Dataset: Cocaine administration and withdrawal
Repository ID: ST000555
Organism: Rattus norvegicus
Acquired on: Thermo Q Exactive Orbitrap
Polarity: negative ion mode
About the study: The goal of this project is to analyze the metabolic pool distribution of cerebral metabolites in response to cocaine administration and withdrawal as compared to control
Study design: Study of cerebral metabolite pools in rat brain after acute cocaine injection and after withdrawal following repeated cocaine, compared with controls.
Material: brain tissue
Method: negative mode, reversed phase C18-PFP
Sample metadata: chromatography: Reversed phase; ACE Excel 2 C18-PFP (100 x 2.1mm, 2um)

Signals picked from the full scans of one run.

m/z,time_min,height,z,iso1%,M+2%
609.4,4.65,2.7e4,1,34,16
338.2,4.65,1.2e4,-,-,-
505.3,4.65,9.4e3,-,-,-
366.2,4.65,8.3e3,-,-,-
376.3,4.65,8.1e3,-,-,-
780.4,4.65,7.6e3,-,-,-
557.9,4.65,7.0e3,1,41,-
446.3,4.65,6.2e3,-,-,-
794.2,4.65,5.4e3,-,-,-
299.2,4.66,2.4e4,-,-,-
587.2,4.66,1.3e4,-,-,-
626.9,4.66,7.9e3,-,-,-
671.4,4.66,6.8e3,1,41,-
650.4,4.66,6.1e3,-,-,-
149.2,4.66,5.6e3,-,-,-
405.3,4.66,5.4e3,-,-,-
754.8,4.66,5.4e3,-,-,-
416.9,4.67,3.1e4,1,35,-
439.2,4.67,2.0e4,-,-,-
522.7,4.67,1.3e4,1,41,-
689.4,4.67,1.1e4,-,-,-
771.1,4.67,1.0e4,1,33,-
475.3,4.67,5.8e3,-,-,-
349.2,4.67,5.4e3,-,-,-
241.2,4.68,1.5e4,-,-,-
373.2,4.68,5.9e3,1,35,-
772.5,4.68,5.9e3,1,61,-
581.3,4.68,5.3e3,-,-,-
388.3,4.69,6.9e3,-,-,-
169.1,4.69,6.7e3,-,-,-
498.4,4.69,5.5e3,-,-,-
364.3,4.71,2.8e4,1,25,-
253.2,4.71,1.3e4,1,29,-
492.1,4.71,7.2e3,-,-,-
441.2,4.72,1.2e4,-,-,-
442.2,4.72,5.7e3,-,-,-
547.0,4.72,5.7e3,-,-,-
448.2,4.72,5.3e3,-,-,-
339.3,4.72,3.7e4,1,24,-
271.2,4.72,2.2e4,1,20,-
440.8,4.72,1.8e4,-,-,-
167.0,4.72,8.6e3,-,-,-
315.2,4.72,7.9e3,-,-,-
422.3,4.73,3.8e4,1,34,-
189.0,4.73,8.7e3,-,-,-
399.2,4.74,3.2e4,1,24,-
188.2,4.74,2.0e4,-,-,-
482.8,4.74,1.2e4,1,46,-
505.2,4.74,7.6e3,-,-,-
206.9,4.74,6.8e3,-,-,-
301.2,4.75,1.2e4,1,29,-
370.4,4.75,5.9e3,-,-,-
250.7,4.76,1.3e4,-,-,-
272.9,4.76,7.5e3,-,-,-
425.1,4.78,2.1e4,1,28,-
320.2,4.78,7.2e3,-,-,-
193.2,4.78,5.3e3,-,-,-
303.2,4.79,1.8e4,1,31,-
281.2,4.79,1.0e4,1,27,-
391.1,4.79,5.9e3,-,-,-
484.9,4.79,5.3e3,-,-,-
356.4,4.79,1.3e4,-,-,-
324.0,4.79,6.2e3,-,-,-
359.3,4.80,3.7e4,1,28,-
227.2,4.80,1.6e4,-,-,-
374.3,4.81,2.6e4,1,35,-
466.1,4.81,7.5e3,-,-,-
440.3,4.81,7.0e3,-,-,-
506.2,4.82,1.2e4,1,50,-
315.2,4.82,1.1e4,-,-,-
981.4,4.82,8.4e3,-,-,-
209.1,4.82,8.0e3,-,-,-
356.8,4.82,7.9e3,-,-,-
502.3,4.82,7.5e3,-,-,-
526.2,4.82,6.5e3,-,-,-
228.3,4.82,5.6e3,-,-,-
406.3,4.82,3.1e4,1,15,10
317.2,4.82,1.1e4,-,-,-
477.3,4.82,9.7e3,1,51,-
428.3,4.82,8.8e3,-,-,-
534.2,4.82,6.5e3,-,-,-
511.8,4.82,6.5e3,-,-,-
405.3,4.83,1.8e4,-,-,-
471.3,4.83,9.1e3,-,-,-
401.1,4.83,7.9e3,-,-,-
369.2,4.83,6.8e3,-,-,-
323.3,4.83,5.4e3,-,-,-
327.3,4.84,1.8e4,1,25,-
859.3,4.84,9.8e3,-,-,-
539.9,4.84,5.7e3,-,-,-
345.4,4.85,3.5e4,1,19,-
344.5,4.85,2.5e4,-,-,-
342.5,4.85,1.2e4,-,-,-
338.3,4.85,7.1e3,-,-,-
341.3,4.85,6.6e3,-,-,-
172.1,4.85,5.5e3,-,-,-
999.8,4.86,3.7e4,-,-,-
912.6,4.86,7.8e3,-,-,-
326.4,4.86,5.7e3,-,-,-
270.3,4.86,2.0e4,-,-,-
563.4,4.86,1.8e4,1,29,-
861.2,4.86,1.4e4,-,-,-
441.3,4.86,1.3e4,-,-,-
334.6,4.86,1.2e4,-,-,-
336.3,4.86,1.0e4,-,-,-
585.4,4.86,8.3e3,-,-,-
322.4,4.86,5.9e3,-,-,-
693.5,4.87,1.7e4,1,53,28
337.4,4.87,1.6e4,-,-,-
524.5,4.87,8.5e3,-,-,-
420.2,4.87,6.5e3,-,-,-
940.3,4.87,5.7e3,1,39,-
799.3,4.87,5.6e3,-,-,-
239.2,4.88,1.0e4,-,-,-
348.3,4.88,1.2e4,-,-,-
455.4,4.88,1.1e4,1,25,-
355.2,4.88,1.1e4,-,-,-
431.4,4.88,9.1e3,-,-,-
180.2,4.88,8.8e3,-,-,-
502.9,4.88,8.7e3,1,39,-
386.5,4.88,7.0e3,-,-,-
908.3,4.88,5.9e3,-,-,-
451.3,4.88,5.9e3,-,-,-
229.1,4.89,2.8e4,1,20,-
394.3,4.89,2.5e4,1,32,-
481.1,4.89,1.8e4,1,36,-
357.2,4.89,1.3e4,-,-,-
995.5,4.89,8.8e3,-,-,-
491.4,4.89,6.7e3,-,-,-
939.3,4.89,6.0e3,-,-,-
525.3,4.89,5.7e3,-,-,-
381.2,4.90,3.3e4,1,33,27
303.0,4.90,7.3e3,-,-,-
195.2,4.90,7.0e3,-,-,-
416.5,4.90,6.9e3,-,-,-
393.2,4.90,6.8e3,-,-,-
958.9,4.90,6.6e3,-,-,-
518.1,4.90,5.8e3,-,-,-
236.2,4.91,3.2e4,-,-,-
187.4,4.91,2.1e4,-,-,-
257.2,4.91,1.9e4,-,-,-
934.2,4.91,9.5e3,-,-,-
358.3,4.91,7.5e3,-,-,-
260.1,4.91,5.7e3,-,-,-
161.1,4.91,5.4e3,-,-,-
985.4,4.91,5.3e3,-,-,-
144.9,4.91,1.6e4,-,-,-
281.3,4.91,1.3e4,1,23,-
954.7,4.91,7.0e3,-,-,-
462.3,4.91,6.9e3,-,-,-
307.3,4.91,6.3e3,-,-,-
944.7,4.91,6.3e3,-,-,-
702.3,4.91,6.2e3,-,-,-
527.1,4.91,5.8e3,-,-,-
673.1,4.91,5.3e3,-,-,-
496.3,4.91,5.2e3,-,-,-
183.1,4.92,1.6e4,-,-,-
483.2,4.92,1.0e4,1,46,-
479.3,4.92,6.5e3,-,-,-
506.4,4.92,6.3e3,-,-,-
883.2,4.92,5.3e3,-,-,-
311.3,4.93,1.8e4,1,29,-
377.3,4.93,1.6e4,1,35,-
535.5,4.93,1.2e4,-,-,-
964.1,4.93,7.6e3,1,65,-
376.3,4.93,3.4e4,-,-,-
390.3,4.93,7.5e3,-,-,-
565.3,4.93,6.8e3,1,56,-
360.3,4.93,6.2e3,-,-,-
250.1,4.94,1.4e4,-,-,-
421.2,4.94,5.9e3,-,-,-
309.3,4.95,1.2e4,1,33,-
327.3,4.95,9.2e3,1,33,-
264.5,4.95,7.1e3,-,-,-
342.3,4.95,5.8e3,-,-,-
571.0,4.95,5.4e3,-,-,-
253.2,4.96,1.1e4,-,-,-
341.3,4.96,7.1e3,-,-,-
371.3,4.96,7.0e3,-,-,-
476.4,4.96,6.0e3,-,-,-
964.5,4.96,5.5e3,-,-,-
895.3,4.96,5.3e3,-,-,-
319.3,4.97,2.2e4,1,24,13
339.3,4.97,2.0e4,1,34,-
207.0,4.97,9.9e3,-,-,-
952.2,4.97,6.2e3,-,-,-
457.4,4.97,5.9e3,-,-,-
955.3,4.97,5.6e3,-,-,-
449.2,4.97,2.5e4,1,42,-
399.2,4.97,1.1e4,-,-,-
765.6,4.97,7.1e3,-,-,-
583.4,4.97,7.0e3,-,-,-
389.3,4.97,7.0e3,-,-,-
404.3,4.97,6.1e3,-,-,-
455.3,4.97,5.4e3,-,-,-
473.4,4.97,5.3e3,-,-,-
400.3,4.98,1.8e4,-,-,-
475.5,4.98,1.7e4,-,-,-
536.4,4.98,1.2e4,-,-,-
433.3,4.98,8.2e3,-,-,-
